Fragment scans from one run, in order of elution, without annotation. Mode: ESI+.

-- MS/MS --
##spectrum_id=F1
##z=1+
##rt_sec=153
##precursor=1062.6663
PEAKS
57.0683[11]
84.0433[9]
320.2225[12]
352.2473[12]
377.2560[9]
391.2657[13]
463.2602[18]
500.3068[15]
576.3295[9]
707.4293[54]
708.4199[21]
746.4920[9]
754.4708[10]
818.4764[28]
818.5720[9]
819.5096[9]
837.5247[9]
878.4826[7]
949.5768[9]
950.5887[7]
1060.4005[7]
1062.6688[999]

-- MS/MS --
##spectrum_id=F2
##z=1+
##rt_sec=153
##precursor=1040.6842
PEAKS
72.0815[42]
86.0919[42]
441.2607[23]
469.3148[47]
572.3799[19]
582.4091[28]
628.1041[41]
667.4460[25]
671.4366[24]
672.4292[19]
681.4716[152]
682.4860[19]
683.4725[29]
685.4474[239]
686.4461[159]
687.4530[31]
909.5775[45]
909.6089[23]
910.6060[30]
959.9059[58]
1022.6645[49]
1040.6785[999]

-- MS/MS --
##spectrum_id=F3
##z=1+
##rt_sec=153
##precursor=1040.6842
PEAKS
356.2373[68]
441.2667[89]
442.2708[56]
459.2781[72]
469.3239[89]
470.3089[50]
582.4031[108]
667.4473[52]
671.4548[100]
681.4760[423]
682.4775[253]
683.4766[140]
685.4467[999]
686.4477[434]
687.4622[56]
909.5775[127]
909.6085[79]
910.5892[80]
910.6290[58]
911.5783[58]
1022.6758[92]
1040.6780[252]

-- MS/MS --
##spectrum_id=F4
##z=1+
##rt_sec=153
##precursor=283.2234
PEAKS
89.0595[49]
198.1340[16]
283.2257[999]

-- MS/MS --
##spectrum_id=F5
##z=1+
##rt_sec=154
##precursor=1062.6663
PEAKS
368.1043[29]
615.5756[30]
700.4542[71]
820.5061[85]
1044.6820[31]
1057.4073[46]
1062.6709[999]

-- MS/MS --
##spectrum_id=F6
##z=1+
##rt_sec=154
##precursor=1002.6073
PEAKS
101.1411[8]
468.9037[7]
889.5240[7]
987.7356[15]
998.6542[8]
1002.6093[999]

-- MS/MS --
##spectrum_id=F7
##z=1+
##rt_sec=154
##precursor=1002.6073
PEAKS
73.0641[49]
104.0192[19]
154.0856[9]
267.1711[26]
320.2306[19]
395.0775[15]
463.2477[15]
532.3353[10]
564.3499[29]
615.4034[10]
643.3821[15]
643.7816[11]
661.4125[13]
686.4355[15]
708.4655[19]
758.4340[30]
761.6385[10]
834.3876[12]
889.5233[19]
890.5350[13]
895.8777[13]
1002.6093[999]

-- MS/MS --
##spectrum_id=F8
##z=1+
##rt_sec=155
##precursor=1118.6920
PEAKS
732.4711[9]
777.4634[10]
909.1749[7]
1111.9194[6]
1118.6951[999]

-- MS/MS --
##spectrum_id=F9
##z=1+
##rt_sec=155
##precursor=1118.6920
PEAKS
132.1031[5]
463.2349[6]
804.4667[10]
805.4990[5]
1116.2584[6]
1118.6956[999]

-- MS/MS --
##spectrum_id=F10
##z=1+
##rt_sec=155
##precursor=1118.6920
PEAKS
132.1004[8]
391.2643[23]
463.2426[8]
562.3243[11]
733.5193[10]
752.3248[9]
759.4747[9]
760.4816[5]
777.4675[29]
778.1232[7]
778.4855[7]
779.4505[8]
804.4695[40]
805.4683[24]
930.5050[9]
1051.3441[6]
1118.6940[999]

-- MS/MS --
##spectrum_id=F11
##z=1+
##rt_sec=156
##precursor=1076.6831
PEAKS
326.2978[15]
1076.6881[999]

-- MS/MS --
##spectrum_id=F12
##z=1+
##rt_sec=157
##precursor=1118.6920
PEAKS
804.4551[24]
872.4778[28]
1112.2518[18]
1118.6913[999]

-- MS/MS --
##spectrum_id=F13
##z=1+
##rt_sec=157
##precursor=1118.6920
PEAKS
732.4816[26]
753.4696[30]
804.4575[54]
832.6008[44]
990.5490[48]
1010.0311[77]
1059.4487[27]
1098.0863[28]
1111.9988[41]
1118.6893[999]

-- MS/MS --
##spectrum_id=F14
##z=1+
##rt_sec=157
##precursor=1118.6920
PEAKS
59.0471[136]
165.1250[16]
538.2800[19]
573.3643[149]
579.4798[46]
706.4581[32]
732.4636[78]
733.5020[31]
781.5670[108]
804.4478[44]
818.4937[46]
866.8055[35]
1083.9629[63]
1101.4838[63]
1102.6212[24]
1112.2688[34]
1118.6879[999]

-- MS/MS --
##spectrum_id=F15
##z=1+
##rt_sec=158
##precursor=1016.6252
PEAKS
1016.6303[999]

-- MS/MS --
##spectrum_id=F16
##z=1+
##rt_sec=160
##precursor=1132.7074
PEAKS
714.0510[8]
818.4738[7]
906.4247[5]
958.7463[6]
974.5903[9]
1090.0631[17]
1092.0302[14]
1130.0940[8]
1132.7095[999]

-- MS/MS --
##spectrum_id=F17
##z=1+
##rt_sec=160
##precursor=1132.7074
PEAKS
235.9892[6]
350.2229[12]
702.4746[7]
707.4278[13]
730.5344[9]
818.4735[12]
909.2486[15]
948.5151[14]
949.5507[9]
1016.6218[12]
1038.5808[12]
1060.4354[7]
1103.3792[6]
1121.5897[10]
1128.0261[7]
1132.7101[999]

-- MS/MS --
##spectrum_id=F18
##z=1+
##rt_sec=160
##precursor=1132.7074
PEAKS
221.1608[15]
279.1322[18]
337.2024[43]
365.2362[15]
391.2864[11]
463.2558[11]
562.2993[22]
664.3723[17]
737.4200[10]
746.4835[23]
777.4669[55]
778.4590[19]
778.4852[18]
779.5017[8]
818.4828[48]
818.7388[14]
819.5028[24]
948.5227[10]
1068.2456[7]
1126.9574[7]
1128.3861[7]
1132.7072[999]

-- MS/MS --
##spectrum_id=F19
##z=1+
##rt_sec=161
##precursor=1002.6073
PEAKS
378.8963[5]
475.9927[17]
700.4404[6]
790.4376[22]
904.0822[7]
997.7029[9]
1002.6049[999]

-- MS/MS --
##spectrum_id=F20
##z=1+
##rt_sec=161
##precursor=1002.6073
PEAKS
305.1393[27]
629.4240[15]
648.8091[24]
661.9879[15]
674.4443[7]
679.4510[8]
679.8932[12]
701.1824[7]
728.4525[8]
772.4467[11]
781.1147[28]
996.6656[7]
996.7855[8]
1002.6051[999]

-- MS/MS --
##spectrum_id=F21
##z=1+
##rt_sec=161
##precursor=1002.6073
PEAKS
57.0320[15]
306.2313[21]
334.2068[14]
466.1749[11]
580.3311[21]
647.4357[28]
673.1276[6]
679.3975[20]
680.4169[9]
746.4742[16]
772.4183[31]
790.4739[37]
930.6196[13]
1002.6057[999]

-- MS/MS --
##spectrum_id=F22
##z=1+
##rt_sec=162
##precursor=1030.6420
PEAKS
1030.6479[999]

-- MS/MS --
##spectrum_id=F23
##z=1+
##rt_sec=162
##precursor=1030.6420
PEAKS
643.4322[5]
1030.6448[999]

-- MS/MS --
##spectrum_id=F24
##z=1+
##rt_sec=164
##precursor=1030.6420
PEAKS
786.4453[5]
1030.6411[999]

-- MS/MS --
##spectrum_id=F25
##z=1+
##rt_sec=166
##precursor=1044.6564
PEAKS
1044.6642[999]
1045.0128[6]

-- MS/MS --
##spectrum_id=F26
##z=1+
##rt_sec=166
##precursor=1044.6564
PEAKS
1044.6646[999]

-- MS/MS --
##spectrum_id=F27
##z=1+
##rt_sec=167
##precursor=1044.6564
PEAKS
800.4517[5]
1044.6586[999]

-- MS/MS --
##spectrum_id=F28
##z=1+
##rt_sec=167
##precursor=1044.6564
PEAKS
1044.6614[999]
1045.0536[6]
1045.1531[5]

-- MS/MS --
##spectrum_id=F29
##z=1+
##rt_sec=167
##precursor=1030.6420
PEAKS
1030.6431[999]

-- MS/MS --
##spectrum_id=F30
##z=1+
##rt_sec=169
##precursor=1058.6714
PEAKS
1058.6763[999]
1058.8958[7]

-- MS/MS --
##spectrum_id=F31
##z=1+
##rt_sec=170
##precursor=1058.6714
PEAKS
391.2674[5]
1058.6787[999]

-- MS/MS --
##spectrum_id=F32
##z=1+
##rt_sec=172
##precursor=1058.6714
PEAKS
1058.6782[999]

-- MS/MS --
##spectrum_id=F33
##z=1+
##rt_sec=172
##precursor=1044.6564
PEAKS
1044.6626[999]

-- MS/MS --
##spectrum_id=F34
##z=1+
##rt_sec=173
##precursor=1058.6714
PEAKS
1044.1978[5]
1058.6771[999]

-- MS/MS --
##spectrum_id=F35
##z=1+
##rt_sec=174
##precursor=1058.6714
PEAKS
1058.6776[999]
1058.9904[6]

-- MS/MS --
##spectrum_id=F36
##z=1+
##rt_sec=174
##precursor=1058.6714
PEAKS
1058.6787[999]
1059.0129[10]

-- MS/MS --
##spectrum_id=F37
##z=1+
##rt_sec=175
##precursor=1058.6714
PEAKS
1058.6744[999]

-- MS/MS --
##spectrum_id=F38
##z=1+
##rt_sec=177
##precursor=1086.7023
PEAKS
320.2275[10]
648.8626[6]
973.6174[13]
1086.7089[999]

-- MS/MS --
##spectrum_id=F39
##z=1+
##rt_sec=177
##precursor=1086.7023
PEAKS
901.6223[5]
1086.7070[999]

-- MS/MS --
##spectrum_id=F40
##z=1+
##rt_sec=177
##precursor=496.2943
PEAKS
496.2943[999]
496.3480[100]
496.5171[39]
496.7791[46]

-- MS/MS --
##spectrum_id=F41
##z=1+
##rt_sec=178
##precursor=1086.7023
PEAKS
157.1974[9]
263.1394[29]
328.9868[16]
392.2769[10]
1081.6521[14]
1086.7030[999]

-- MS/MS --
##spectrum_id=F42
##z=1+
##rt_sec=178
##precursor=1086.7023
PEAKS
391.2593[7]
397.0049[17]
707.4321[10]
842.5183[43]
1080.6993[19]
1080.9196[11]
1081.2268[17]
1084.2251[11]
1084.9525[9]
1086.7070[999]

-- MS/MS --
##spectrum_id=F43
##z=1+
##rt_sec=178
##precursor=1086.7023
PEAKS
139.0825[27]
375.2689[50]
391.2516[13]
463.2550[10]
464.2415[21]
480.2868[21]
843.5117[25]
927.6601[9]
972.6136[12]
973.6051[22]
974.7167[9]
1073.2758[11]
1086.7059[999]

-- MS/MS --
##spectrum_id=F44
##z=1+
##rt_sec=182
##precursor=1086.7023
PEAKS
344.8404[10]
373.8117[15]
527.6804[20]
599.0983[10]
917.6714[8]
1020.8219[7]
1041.9685[8]
1067.0439[7]
1080.8116[7]
1082.5402[8]
1086.7030[999]

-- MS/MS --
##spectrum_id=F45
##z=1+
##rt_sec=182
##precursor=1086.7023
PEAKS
300.8900[36]
692.8213[11]
707.4139[11]
709.3281[10]
817.9021[13]
842.5172[17]
952.7351[35]
1019.6249[15]
1042.7750[6]
1062.0258[13]
1063.9265[11]
1081.7325[19]
1084.5889[16]
1086.6975[999]

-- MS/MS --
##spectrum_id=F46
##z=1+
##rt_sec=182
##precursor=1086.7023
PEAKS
99.0782[41]
221.1641[33]
294.9344[32]
464.2449[11]
520.8703[19]
533.3353[24]
536.4152[17]
543.2257[25]
627.4457[8]
694.5343[26]
707.4030[18]
787.0663[6]
843.5457[20]
973.6046[35]
1060.5835[6]
1070.5934[10]
1072.5743[20]
1081.8690[16]
1086.7072[999]

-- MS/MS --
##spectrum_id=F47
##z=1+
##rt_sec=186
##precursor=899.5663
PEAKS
59.0506[7]
219.2427[7]
354.3310[13]
424.2986[15]
574.4235[13]
645.3493[6]
871.0888[5]
899.5703[999]

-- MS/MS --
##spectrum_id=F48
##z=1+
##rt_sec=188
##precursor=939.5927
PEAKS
354.3234[8]
549.4551[7]
931.7039[6]
934.7061[11]
935.4568[12]
939.5931[999]

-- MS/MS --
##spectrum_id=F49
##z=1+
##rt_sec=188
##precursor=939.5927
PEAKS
59.0496[67]
219.1700[93]
338.2203[44]
339.2137[52]
339.7208[41]
354.3431[22]
402.7972[21]
403.2216[22]
434.7908[53]
484.3350[86]
493.2778[88]
546.4787[33]
550.4382[26]
685.0159[72]
833.4477[22]
860.2225[21]
903.6035[21]
932.6848[22]
933.7273[40]
935.6177[75]
936.4525[32]
939.5934[999]

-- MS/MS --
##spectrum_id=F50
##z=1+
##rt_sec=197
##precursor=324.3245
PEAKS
144.0975[71]
324.3259[999]

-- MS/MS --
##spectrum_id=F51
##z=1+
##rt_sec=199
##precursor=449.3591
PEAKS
79.0533[29]
121.1019[64]
157.1194[121]
194.1921[41]
338.2395[179]
340.2908[27]
379.3852[92]
395.3669[80]
434.3956[104]
449.3594[999]

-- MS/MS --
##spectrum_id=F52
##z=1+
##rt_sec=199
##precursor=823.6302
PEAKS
55.0531[10]
331.2397[12]
427.3195[7]
818.6911[7]
823.6325[999]

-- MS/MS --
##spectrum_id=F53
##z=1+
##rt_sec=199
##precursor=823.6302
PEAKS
93.0682[8]
95.0842[8]
107.0432[8]
113.1348[9]
117.0927[9]
149.0627[6]
189.1571[8]
281.1506[6]
320.9906[5]
322.8659[8]
505.3781[7]
511.4368[10]
537.4148[9]
549.3833[7]
555.4024[12]
570.5704[9]
584.5840[8]
659.0927[5]
752.5508[5]
807.7070[7]
819.1306[6]
823.6334[999]

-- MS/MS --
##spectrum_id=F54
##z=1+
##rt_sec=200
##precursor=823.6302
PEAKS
301.3287[9]
818.9402[9]
820.6414[6]
823.6324[999]

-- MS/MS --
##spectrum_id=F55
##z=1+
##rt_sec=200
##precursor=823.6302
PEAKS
57.0338[13]
115.0764[9]
203.1152[6]
237.1492[8]
486.0095[6]
505.3797[5]
506.3897[12]
783.3256[5]
818.4335[7]
823.6319[999]

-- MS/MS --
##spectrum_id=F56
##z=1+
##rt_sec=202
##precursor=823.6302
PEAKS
80.0609[83]
80.0942[8]
242.2824[14]
511.8578[16]
772.1937[13]
815.5681[6]
818.5311[7]
818.6321[7]
819.1271[10]
819.6418[8]
820.2457[7]
822.0938[42]
823.6304[999]

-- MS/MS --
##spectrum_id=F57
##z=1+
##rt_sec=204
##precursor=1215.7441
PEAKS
296.3425[7]
738.0689[7]
946.6741[15]
1159.6803[10]
1209.0811[6]
1215.7476[999]

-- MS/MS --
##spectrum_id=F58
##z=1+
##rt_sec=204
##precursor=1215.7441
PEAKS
87.0479[29]
101.0932[42]
145.0834[6]
195.9339[10]
330.2550[11]
959.3417[8]
1044.3828[8]
1173.9027[6]
1211.8882[6]
1215.7435[999]

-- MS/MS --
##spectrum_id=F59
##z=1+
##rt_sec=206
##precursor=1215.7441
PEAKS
267.1190[7]
435.2826[26]
825.4752[44]
1155.9290[53]
1211.3025[16]
1211.8159[10]
1212.9824[14]
1215.7454[999]

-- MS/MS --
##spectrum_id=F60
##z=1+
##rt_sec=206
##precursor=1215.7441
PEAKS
57.0316[50]
104.1059[85]
129.9850[49]
225.1395[29]
349.2545[68]
372.0935[29]
589.8571[24]
782.9780[15]
846.4875[22]
870.5819[46]
1019.6678[6]
1034.3950[44]
1079.2999[45]
1132.6992[42]
1159.6702[20]
1171.7828[37]
1184.2916[32]
1200.9127[5]
1208.3076[14]
1211.5176[22]
1215.7605[999]

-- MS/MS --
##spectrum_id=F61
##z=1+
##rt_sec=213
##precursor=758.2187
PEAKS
147.0667[48]
208.0281[32]
221.0793[125]
281.0536[85]
283.0507[23]
295.0989[30]
311.9226[19]
326.9547[19]
341.0120[53]
355.0675[41]
369.1194[21]
370.1235[19]
371.1000[34]
429.0858[86]
503.1113[53]
504.0853[27]
569.3687[23]
722.5582[29]
725.1761[20]
743.1922[29]
753.3261[26]
758.2180[999]

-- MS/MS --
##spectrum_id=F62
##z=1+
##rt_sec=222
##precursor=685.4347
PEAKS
685.4372[999]
685.6050[7]

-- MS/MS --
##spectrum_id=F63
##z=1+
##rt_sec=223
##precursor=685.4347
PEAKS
685.4390[999]

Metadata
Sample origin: Antarctic bacteria
MS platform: Agilent QTOF
Medium: IMA
Treatment: sodium nitroprusside (SNP)
Study: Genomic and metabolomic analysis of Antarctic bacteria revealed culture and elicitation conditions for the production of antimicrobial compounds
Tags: Metabolome, Antarctic, Bacteria
